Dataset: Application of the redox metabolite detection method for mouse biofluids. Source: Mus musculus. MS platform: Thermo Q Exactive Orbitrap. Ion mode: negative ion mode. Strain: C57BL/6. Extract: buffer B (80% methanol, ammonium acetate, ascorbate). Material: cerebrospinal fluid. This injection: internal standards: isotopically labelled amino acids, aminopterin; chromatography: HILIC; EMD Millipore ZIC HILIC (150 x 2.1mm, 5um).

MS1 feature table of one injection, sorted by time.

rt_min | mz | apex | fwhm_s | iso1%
16.13 | 166.044 | 1.7e4 | 75 | -
16.16 | 96.977 | 6.8e4 | 8 | -
16.16 | 93.019 | 4.4e4 | 23 | -
16.16 | 234.945 | 2.2e4 | 6 | -
16.16 | 125.097 | 2.2e4 | 41 | -
16.16 | 163.077 | 1.8e4 | 20 | -
16.16 | 280.207 | 1.8e4 | 8 | -
16.18 | 133.087 | 6.4e4 | 92 | -
16.18 | 220.147 | 3.5e4 | 6 | -
16.18 | 157.051 | 2.3e4 | 69 | -
16.18 | 96.985 | 1.9e4 | 21 | -
16.21 | 278.057 | 9.1e4 | 3 | -
16.21 | 187.025 | 6.7e4 | 5 | -
16.21 | 136.033 | 4.8e4 | 8 | -
16.21 | 294.135 | 2.4e4 | 5 | -
16.21 | 312.172 | 2.1e4 | 6 | -
16.21 | 135.945 | 1.9e4 | 45 | -
16.21 | 137.967 | 1.9e4 | 12 | -
16.21 | 309.174 | 1.8e4 | 5 | -
16.21 | 151.051 | 1.7e4 | 26 | -
16.23 | 173.118 | 2.3e4 | 69 | -
16.23 | 132.868 | 1.8e4 | 14 | -
16.23 | 123.902 | 1.7e4 | 18 | -
16.26 | 134.047 | 2.5e4 | 8 | -
16.26 | 158.976 | 2.0e4 | 26 | -
16.26 | 74.025 | 1.9e4 | 21 | -
16.26 | 265.164 | 1.9e4 | 3 | -
16.28 | 88.004 | 8.7e4 | 51 | -
16.28 | 207.139 | 2.2e4 | 44 | -
16.28 | 130.051 | 2.0e4 | 18 | -
16.28 | 211.134 | 1.7e4 | 20 | -
16.28 | 268.925 | 1.7e4 | 6 | -
16.31 | 134.047 | 3.2e4 | 5 | -
16.31 | 138.942 | 2.7e4 | 14 | -
16.31 | 179.056 | 2.5e4 | 65 | -
16.31 | 286.922 | 1.8e4 | 6 | -
16.33 | 278.056 | 2.7e4 | 5 | -
16.33 | 434.844 | 1.8e4 | 6 | -
16.36 | 306.985 | 7.3e4 | 4 | -
16.36 | 96.977 | 6.0e4 | 8 | -
16.36 | 166.015 | 2.4e4 | 21 | -
16.36 | 86.025 | 2.2e4 | 180 | -
16.36 | 249.171 | 2.1e4 | 9 | -
16.36 | 143.035 | 2.0e4 | 39 | -
16.36 | 139.015 | 1.8e4 | 11 | -
16.41 | 276.932 | 2.2e4 | 9 | -
16.41 | 267.233 | 1.9e4 | 17 | -
16.43 | 279.053 | 6.3e4 | 3 | -
16.43 | 174.954 | 2.6e4 | 75 | -
16.43 | 227.129 | 1.9e4 | 9 | -
16.43 | 108.045 | 1.9e4 | 38 | -
16.43 | 200.957 | 1.9e4 | 24 | -
16.43 | 97.029 | 1.8e4 | 21 | -
16.46 | 223.076 | 1.9e4 | 5 | -
16.49 | 96.977 | 5.8e4 | 6 | -
16.49 | 201.113 | 1.8e4 | 27 | -
16.49 | 168.949 | 1.8e4 | 8 | -
16.51 | 388.854 | 2.0e4 | 12 | -
16.51 | 72.970 | 1.6e4 | 15 | -
16.54 | 279.053 | 8.7e4 | 4 | -
16.54 | 169.087 | 4.3e4 | 57 | -
16.54 | 134.047 | 2.6e4 | 17 | -
16.54 | 213.150 | 2.2e4 | 33 | -
16.54 | 167.038 | 1.9e4 | 27 | -
16.56 | 159.030 | 1.9e4 | 8 | -
16.56 | 172.917 | 1.9e4 | 27 | -
16.59 | 155.071 | 3.3e4 | 119 | -
16.59 | 112.999 | 2.1e4 | 11 | -
16.59 | 377.860 | 2.0e4 | 3 | -
16.61 | 221.182 | 3.0e4 | 6 | -
16.61 | 94.030 | 1.8e4 | 17 | -
16.66 | 187.025 | 5.3e4 | 6 | -
16.66 | 306.986 | 2.5e4 | 3 | -
16.66 | 166.066 | 2.0e4 | 33 | -
16.66 | 260.929 | 1.6e4 | 11 | -
16.69 | 134.973 | 2.5e4 | 121 | -
16.69 | 213.143 | 2.0e4 | 47 | -
16.69 | 163.077 | 1.8e4 | 17 | -
16.69 | 152.044 | 1.7e4 | 9 | -
16.74 | 183.103 | 2.4e4 | 89 | -
16.74 | 187.061 | 2.2e4 | 98 | -
16.74 | 196.936 | 2.0e4 | 66 | -
16.74 | 152.989 | 1.9e4 | 29 | -
16.74 | 139.015 | 1.8e4 | 15 | -
16.74 | 166.015 | 1.7e4 | 9 | -
16.76 | 123.056 | 2.9e4 | 94 | -
16.76 | 207.139 | 1.9e4 | 18 | -
16.79 | 277.145 | 2.0e4 | 11 | -
16.81 | 394.965 | 1.1e5 | 3 | 14
16.81 | 279.053 | 3.6e4 | 3 | -
16.81 | 96.977 | 5.7e4 | 6 | -
16.81 | 84.009 | 5.5e4 | 12 | -
16.81 | 294.179 | 2.6e4 | 9 | -
16.81 | 128.997 | 1.9e4 | 94 | -
16.84 | 134.047 | 2.7e4 | 11 | -
16.84 | 156.955 | 1.8e4 | 8 | -
16.86 | 211.134 | 2.2e4 | 91 | -
16.86 | 166.023 | 1.9e4 | 39 | -
16.89 | 314.886 | 1.1e5 | 207 | -
16.89 | 96.009 | 2.4e4 | 75 | -
16.89 | 316.883 | 1.9e4 | 15 | -
16.89 | 294.135 | 1.8e4 | 17 | -
16.89 | 223.077 | 1.6e4 | 18 | -
16.91 | 279.053 | 5.9e4 | 3 | -
16.91 | 394.965 | 5.2e4 | 4 | -
16.91 | 156.952 | 1.6e4 | 15 | -
16.94 | 93.019 | 4.2e4 | 44 | -
16.94 | 251.947 | 3.3e4 | 17 | -
16.96 | 242.221 | 1.7e4 | 18 | -
16.96 | 151.077 | 2.3e4 | 72 | -
16.96 | 362.855 | 1.7e4 | 8 | -
16.96 | 127.015 | 1.6e4 | 12 | -
16.99 | 394.965 | 7.7e4 | 5 | -
16.99 | 153.031 | 2.2e4 | 23 | -
16.99 | 96.985 | 2.2e4 | 23 | -
16.99 | 113.036 | 1.8e4 | 98 | -
17.01 | 145.087 | 2.1e4 | 54 | -
17.01 | 74.025 | 1.8e4 | 20 | -
17.01 | 173.118 | 1.7e4 | 11 | -
17.04 | 96.977 | 5.5e4 | 12 | -
17.04 | 134.047 | 2.4e4 | 8 | -
17.04 | 408.900 | 1.7e4 | 6 | -
17.06 | 169.087 | 3.7e4 | 14 | -
17.06 | 148.962 | 2.5e4 | 48 | -
17.06 | 265.164 | 1.7e4 | 3 | -
17.08 | 392.864 | 2.6e4 | 63 | -
17.09 | 194.940 | 2.5e4 | 54 | -
17.09 | 330.922 | 2.5e4 | 60 | -
17.09 | 151.051 | 2.2e4 | 9 | -
17.09 | 400.868 | 2.2e4 | 13 | -
17.09 | 108.046 | 1.9e4 | 27 | -
17.09 | 163.113 | 1.8e4 | 45 | -
17.09 | 123.045 | 1.7e4 | 11 | -
17.11 | 212.075 | 2.1e4 | 14 | -
17.11 | 388.855 | 1.9e4 | 9 | -
17.11 | 130.051 | 1.9e4 | 30 | -
17.14 | 436.827 | 2.7e4 | 5 | -
17.14 | 407.902 | 2.2e4 | 43 | -
17.14 | 166.015 | 2.2e4 | 9 | -
17.14 | 249.171 | 2.1e4 | 12 | -
17.14 | 158.976 | 2.0e4 | 17 | -
17.14 | 255.919 | 1.8e4 | 6 | -
17.16 | 123.009 | 2.0e4 | 44 | -
17.16 | 163.076 | 1.8e4 | 14 | -
17.19 | 306.985 | 2.9e4 | 5 | -
17.19 | 239.140 | 2.6e4 | 8 | -
17.19 | 364.991 | 2.2e4 | 5 | -
17.19 | 152.989 | 2.1e4 | 15 | -
17.19 | 142.051 | 1.9e4 | 11 | -
17.19 | 197.155 | 1.9e4 | 11 | -
17.21 | 176.028 | 3.3e4 | 12 | -
17.21 | 279.053 | 3.0e4 | 3 | -
17.21 | 394.851 | 2.9e4 | 3 | -
17.24 | 354.879 | 8.3e4 | 61 | -
17.24 | 297.153 | 2.4e4 | 11 | -
17.24 | 238.889 | 2.2e4 | 22 | -
17.24 | 194.906 | 1.9e4 | 6 | -
17.24 | 208.954 | 1.8e4 | 23 | -
17.24 | 190.919 | 1.8e4 | 33 | -
17.26 | 199.098 | 2.9e4 | 62 | -
17.26 | 154.087 | 2.8e4 | 175 | -
17.26 | 123.045 | 2.0e4 | 14 | -
17.29 | 232.937 | 2.9e4 | 61 | -
17.31 | 124.040 | 4.4e4 | 472 | -
17.31 | 134.047 | 2.6e4 | 12 | -
17.31 | 149.061 | 2.4e4 | 36 | -
17.31 | 187.025 | 1.9e4 | 33 | -
17.31 | 144.030 | 1.7e4 | 47 | -
17.34 | 132.868 | 2.5e4 | 6 | -
17.34 | 174.954 | 2.2e4 | 24 | -
17.34 | 296.883 | 1.7e4 | 6 | -
17.37 | 332.897 | 4.4e4 | 18 | -
17.37 | 276.932 | 1.9e4 | 12 | -
17.37 | 139.077 | 1.8e4 | 35 | -
17.37 | 188.954 | 1.8e4 | 20 | -
17.37 | 166.044 | 1.7e4 | 18 | -
17.37 | 119.035 | 1.7e4 | 6 | -
17.39 | 166.015 | 2.1e4 | 15 | -
17.39 | 212.075 | 1.8e4 | 23 | -
17.39 | 151.051 | 1.8e4 | 24 | -
17.42 | 194.082 | 3.6e4 | 30 | -
17.42 | 166.066 | 2.2e4 | 27 | -
17.42 | 172.917 | 1.8e4 | 9 | -
17.42 | 225.150 | 1.7e4 | 9 | -
17.44 | 99.009 | 9.0e4 | 20 | -
17.44 | 125.036 | 1.7e4 | 9 | -
17.44 | 109.029 | 1.7e4 | 11 | -
17.47 | 406.903 | 8.9e4 | 199 | -
17.47 | 232.925 | 5.3e4 | 8 | -
17.47 | 143.035 | 2.3e4 | 8 | -
17.47 | 227.129 | 1.6e4 | 5 | -
17.49 | 93.019 | 3.8e4 | 65 | -
17.49 | 167.038 | 2.7e4 | 47 | -
17.49 | 117.056 | 2.4e4 | 86 | -
17.49 | 207.139 | 2.0e4 | 33 | -
17.49 | 142.981 | 2.0e4 | 15 | -
17.52 | 274.925 | 1.8e4 | 6 | -
17.52 | 251.165 | 1.7e4 | 12 | -
17.52 | 163.077 | 1.7e4 | 24 | -
17.52 | 270.893 | 1.6e4 | 17 | -
17.54 | 111.045 | 2.7e4 | 87 | -
17.57 | 199.134 | 1.8e4 | 9 | -
17.57 | 300.917 | 1.7e4 | 5 | -
17.59 | 306.985 | 8.5e4 | 3 | -
17.59 | 145.014 | 4.0e4 | 47 | -
17.59 | 241.145 | 3.3e4 | 5 | -
17.59 | 234.158 | 2.6e4 | 6 | -
17.59 | 96.960 | 2.5e4 | 23 | -
17.59 | 364.991 | 2.5e4 | 5 | -
17.59 | 234.886 | 1.7e4 | 6 | -
17.62 | 220.147 | 3.4e4 | 5 | -
17.62 | 149.061 | 1.7e4 | 9 | -
17.64 | 144.975 | 2.2e4 | 23 | -
17.64 | 97.029 | 1.9e4 | 9 | -
17.64 | 94.030 | 1.8e4 | 21 | -
17.64 | 232.949 | 1.7e4 | 8 | -
17.67 | 169.087 | 4.0e4 | 14 | -
17.67 | 143.035 | 2.1e4 | 15 | -
17.67 | 234.933 | 2.0e4 | 7 | -
17.69 | 176.028 | 3.5e4 | 9 | -
17.69 | 187.061 | 2.3e4 | 29 | -
17.69 | 279.053 | 2.3e4 | 2 | -
17.69 | 207.139 | 2.2e4 | 14 | -
17.69 | 295.885 | 2.1e4 | 4 | -
17.69 | 174.954 | 1.9e4 | 17 | -
17.72 | 156.908 | 9.4e4 | 33 | -
17.72 | 157.909 | 2.1e4 | 33 | -
17.74 | 138.020 | 1.2e5 | 57 | -
17.74 | 158.909 | 3.9e4 | 26 | -
17.74 | 134.047 | 2.5e4 | 18 | -
17.74 | 166.051 | 2.1e4 | 154 | -
17.74 | 141.056 | 2.1e4 | 69 | -
17.74 | 152.989 | 1.9e4 | 38 | -
17.77 | 145.087 | 2.1e4 | 30 | -
17.77 | 166.023 | 2.0e4 | 103 | -
17.77 | 288.887 | 1.8e4 | 9 | -
17.77 | 123.045 | 1.7e4 | 12 | -
17.79 | 160.910 | 4.4e4 | 20 | -
17.79 | 227.129 | 2.0e4 | 3 | -
17.79 | 111.028 | 1.9e4 | 6 | -
17.82 | 183.139 | 1.9e4 | 8 | -
17.84 | 159.103 | 2.2e4 | 95 | -
17.84 | 96.985 | 2.1e4 | 32 | -
17.84 | 151.051 | 1.8e4 | 29 | -
17.84 | 83.050 | 1.8e4 | 8 | -
17.84 | 108.022 | 1.6e4 | 6 | -
17.87 | 288.895 | 2.4e4 | 18 | -
17.87 | 74.025 | 1.8e4 | 15 | -
17.89 | 118.009 | 2.9e4 | 95 | -
17.89 | 125.024 | 2.4e4 | 56 | -
17.89 | 299.888 | 2.0e4 | 12 | -
17.89 | 169.098 | 1.6e4 | 38 | -
17.92 | 97.029 | 2.0e4 | 14 | -
17.92 | 153.031 | 1.9e4 | 9 | -
17.92 | 128.997 | 1.8e4 | 12 | -
17.92 | 130.087 | 1.7e4 | 20 | -
17.94 | 221.182 | 2.8e4 | 6 | -
17.94 | 167.038 | 2.4e4 | 21 | -
17.97 | 136.033 | 4.8e4 | 8 | -
17.97 | 143.035 | 2.4e4 | 15 | -
17.97 | 132.868 | 1.7e4 | 9 | -
17.99 | 140.035 | 1.7e4 | 33 | -
18.02 | 410.836 | 2.6e4 | 3 | -
18.04 | 211.134 | 2.1e4 | 11 | -
18.07 | 315.886 | 2.3e4 | 14 | -
18.07 | 108.045 | 1.9e4 | 77 | -
18.07 | 142.051 | 1.7e4 | 8 | -
18.09 | 196.936 | 1.7e4 | 29 | -
18.12 | 96.977 | 6.0e4 | 14 | -
18.12 | 414.846 | 2.5e4 | 9 | -
18.12 | 227.071 | 2.2e4 | 5 | -
18.12 | 127.051 | 1.8e4 | 23 | -
18.12 | 416.841 | 1.7e4 | 6 | -
18.14 | 221.118 | 1.7e4 | 30 | -
18.14 | 207.139 | 1.7e4 | 27 | -
18.17 | 212.075 | 1.9e4 | 26 | -
18.17 | 123.045 | 1.9e4 | 8 | -
18.17 | 227.129 | 1.8e4 | 17 | -
18.17 | 130.051 | 1.8e4 | 32 | -
18.17 | 166.015 | 1.8e4 | 6 | -
18.17 | 116.072 | 1.7e4 | 12 | -
18.19 | 232.925 | 3.3e4 | 27 | -
18.19 | 239.140 | 2.4e4 | 5 | -
18.19 | 255.919 | 2.3e4 | 18 | -
18.19 | 134.047 | 2.1e4 | 9 | -
18.19 | 199.134 | 2.0e4 | 29 | -
18.19 | 119.035 | 1.9e4 | 15 | -
18.19 | 277.145 | 1.8e4 | 21 | -
18.19 | 233.191 | 1.6e4 | 14 | -
18.22 | 332.063 | 2.5e4 | 4 | -
18.22 | 105.056 | 2.2e4 | 54 | -
18.22 | 194.940 | 2.1e4 | 30 | -
18.22 | 328.888 | 2.0e4 | 37 | -
18.25 | 152.044 | 1.9e4 | 14 | -
18.27 | 336.868 | 4.9e4 | 127 | -
18.27 | 163.077 | 1.7e4 | 11 | -
18.30 | 316.883 | 1.8e4 | 3 | -
18.30 | 372.067 | 1.7e4 | 18 | -
18.32 | 178.096 | 2.5e4 | 72 | -
18.32 | 152.989 | 2.4e4 | 18 | -
18.32 | 111.028 | 2.1e4 | 17 | -
18.32 | 125.036 | 1.9e4 | 26 | -
18.32 | 169.098 | 1.9e4 | 8 | -
18.35 | 252.944 | 2.5e4 | 8 | -
18.35 | 153.031 | 2.4e4 | 11 | -
18.35 | 176.028 | 2.1e4 | 14 | -
18.35 | 144.030 | 1.7e4 | 8 | -
18.37 | 220.936 | 2.0e4 | 14 | -
18.40 | 208.954 | 2.3e4 | 15 | -
18.40 | 151.051 | 2.1e4 | 27 | -
18.40 | 145.087 | 2.0e4 | 56 | -
18.40 | 296.883 | 1.8e4 | 17 | -
18.40 | 96.985 | 1.7e4 | 20 | -
18.42 | 93.019 | 4.2e4 | 39 | -
18.42 | 179.056 | 2.3e4 | 8 | -
18.42 | 125.097 | 2.2e4 | 98 | -
18.42 | 436.827 | 2.0e4 | 6 | -
18.50 | 134.047 | 3.2e4 | 9 | -
18.50 | 143.035 | 1.8e4 | 23 | -
18.50 | 207.139 | 1.7e4 | 24 | -
18.52 | 194.952 | 1.1e5 | 161 | -
18.52 | 238.889 | 2.3e4 | 5 | -
18.52 | 113.036 | 2.0e4 | 53 | -
18.52 | 166.015 | 1.8e4 | 18 | -
18.55 | 99.009 | 9.7e4 | 121 | -
18.55 | 112.040 | 2.7e4 | 119 | -
18.55 | 94.030 | 1.7e4 | 26 | -
18.60 | 120.972 | 1.1e5 | 169 | -
18.60 | 168.961 | 3.4e4 | 137 | -
18.60 | 134.047 | 2.3e4 | 6 | -
18.60 | 130.051 | 2.0e4 | 9 | -
18.60 | 139.076 | 2.0e4 | 18 | -
18.60 | 135.056 | 1.8e4 | 9 | -
18.62 | 223.076 | 1.9e4 | 6 | -
18.62 | 233.191 | 1.9e4 | 10 | -
18.62 | 344.853 | 1.8e4 | 17 | -
18.62 | 109.029 | 1.6e4 | 8 | -
18.65 | 176.942 | 3.6e4 | 121 | -
18.65 | 134.047 | 2.5e4 | 6 | -
18.65 | 292.916 | 1.6e4 | 9 | -
18.67 | 179.056 | 2.1e4 | 17 | -
18.67 | 166.066 | 2.0e4 | 15 | -
18.67 | 143.035 | 1.9e4 | 35 | -
18.67 | 169.098 | 1.8e4 | 12 | -
18.67 | 123.045 | 1.8e4 | 44 | -
18.67 | 326.188 | 1.8e4 | 6 | -
18.70 | 294.912 | 7.4e4 | 95 | -
18.70 | 74.025 | 1.9e4 | 9 | -
18.70 | 97.029 | 1.8e4 | 11 | -
18.72 | 153.092 | 2.4e4 | 59 | -
18.72 | 298.914 | 1.7e4 | 8 | -
18.72 | 291.895 | 1.7e4 | 3 | -
18.75 | 149.061 | 2.1e4 | 72 | -
18.75 | 116.072 | 1.8e4 | 21 | -
18.80 | 138.020 | 1.0e5 | 45 | -
18.80 | 376.861 | 6.4e4 | 110 | -
18.80 | 154.972 | 2.6e4 | 92 | -
18.80 | 227.129 | 1.7e4 | 14 | -
18.80 | 144.030 | 1.6e4 | 9 | -
18.82 | 176.028 | 2.2e4 | 20 | -
18.82 | 277.145 | 1.8e4 | 24 | -
18.85 | 163.077 | 2.0e4 | 9 | -
18.85 | 211.134 | 1.8e4 | 44 | -
18.87 | 194.906 | 2.9e4 | 107 | -
18.87 | 166.015 | 1.9e4 | 18 | -
18.90 | 460.843 | 2.2e4 | 9 | -
18.90 | 294.135 | 1.9e4 | 8 | -
18.90 | 416.854 | 1.8e4 | 17 | -
18.92 | 208.954 | 1.8e4 | 18 | -
18.95 | 288.887 | 2.7e4 | 18 | -
18.95 | 168.961 | 2.1e4 | 11 | -
18.95 | 94.038 | 1.9e4 | 11 | -
18.95 | 223.134 | 1.8e4 | 5 | -
18.95 | 299.887 | 1.8e4 | 3 | -
18.95 | 141.056 | 1.7e4 | 33 | -
18.97 | 234.945 | 6.6e4 | 45 | -
18.97 | 244.906 | 6.3e4 | 27 | -
18.97 | 93.019 | 2.9e4 | 11 | -
18.97 | 134.047 | 2.4e4 | 9 | -
18.97 | 94.030 | 1.7e4 | 9 | -
19.00 | 316.894 | 6.2e4 | 21 | -
19.00 | 276.901 | 4.0e4 | 66 | -
19.00 | 306.897 | 2.6e4 | 12 | -
19.00 | 482.824 | 2.3e4 | 21 | -
19.00 | 166.044 | 2.1e4 | 27 | -
19.00 | 213.143 | 2.0e4 | 12 | -
19.00 | 196.936 | 1.9e4 | 41 | -
19.02 | 224.028 | 1.8e4 | 14 | -
19.02 | 207.139 | 1.7e4 | 15 | -
19.05 | 382.866 | 3.7e4 | 15 | -
19.05 | 228.205 | 2.5e4 | 9 | -
19.05 | 422.858 | 2.2e4 | 7 | -
19.05 | 286.922 | 2.2e4 | 14 | -
19.05 | 225.186 | 1.9e4 | 10 | -
19.05 | 396.852 | 1.8e4 | 12 | -
19.07 | 300.917 | 4.7e4 | 15 | -
19.07 | 310.878 | 4.6e4 | 26 | -
19.07 | 355.879 | 3.8e4 | 9 | -
19.07 | 340.909 | 2.8e4 | 15 | -
19.07 | 136.033 | 2.1e4 | 36 | -
